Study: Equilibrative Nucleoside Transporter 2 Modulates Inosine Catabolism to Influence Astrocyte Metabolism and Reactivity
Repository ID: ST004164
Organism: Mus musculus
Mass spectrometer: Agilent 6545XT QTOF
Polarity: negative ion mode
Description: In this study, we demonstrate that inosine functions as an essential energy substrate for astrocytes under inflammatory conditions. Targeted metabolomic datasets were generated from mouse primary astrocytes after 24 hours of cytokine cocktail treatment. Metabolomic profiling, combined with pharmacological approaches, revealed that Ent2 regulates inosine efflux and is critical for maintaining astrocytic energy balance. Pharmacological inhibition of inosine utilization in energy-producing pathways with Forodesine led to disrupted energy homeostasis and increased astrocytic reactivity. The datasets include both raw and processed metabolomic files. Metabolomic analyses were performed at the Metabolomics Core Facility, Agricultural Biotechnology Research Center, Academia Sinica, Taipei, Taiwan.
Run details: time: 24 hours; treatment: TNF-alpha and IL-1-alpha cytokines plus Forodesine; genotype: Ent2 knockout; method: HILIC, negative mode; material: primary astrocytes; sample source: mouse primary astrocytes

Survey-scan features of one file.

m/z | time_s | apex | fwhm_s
131.0 | 7 | 2.6e2 | 4
117.0 | 12 | 2.6e2 | 4
69.0 | 13 | 3.3e2 | 14
116.9 | 18 | 3.2e2 | 11
80.9 | 20 | 2.7e2 | 6
283.3 | 24 | 3.2e2 | 7
116.9 | 25 | 3.4e2 | 28
117.0 | 26 | 3.7e2 | 6
99.0 | 26 | 3.5e2 | 33
78.9 | 30 | 3.0e2 | 4
87.0 | 35 | 2.7e2 | 3
69.0 | 38 | 3.1e2 | 9
117.0 | 44 | 3.3e2 | 9
231.0 | 45 | 2.6e2 | 3
566.9 | 54 | 2.8e2 | 2
217.0 | 82 | 3.2e2 | 4
87.0 | 86 | 3.7e2 | 5
77.0 | 88 | 3.7e2 | 15
217.0 | 88 | 2.9e2 | 6
261.0 | 91 | 3.4e2 | 6
173.0 | 104 | 2.9e2 | 5
112.1 | 108 | 3.0e2 | 4
87.0 | 110 | 3.7e2 | 8
129.0 | 111 | 3.6e2 | 7
232.9 | 113 | 3.5e2 | 2
88.0 | 121 | 3.7e2 | 2
103.0 | 126 | 3.6e2 | 5
649.4 | 126 | 3.4e2 | 5
162.8 | 130 | 3.4e2 | 5
69.0 | 131 | 3.8e2 | 8
117.0 | 141 | 3.2e2 | 8
329.1 | 143 | 3.7e2 | 2
127.0 | 148 | 3.3e2 | 3
296.0 | 149 | 3.4e2 | 2
73.0 | 152 | 3.7e2 | 10
69.0 | 157 | 2.6e2 | 3
154.9 | 159 | 3.1e2 | 6
257.9 | 173 | 3.1e2 | 10
154.9 | 175 | 3.2e2 | 5
81.0 | 181 | 3.4e2 | 4
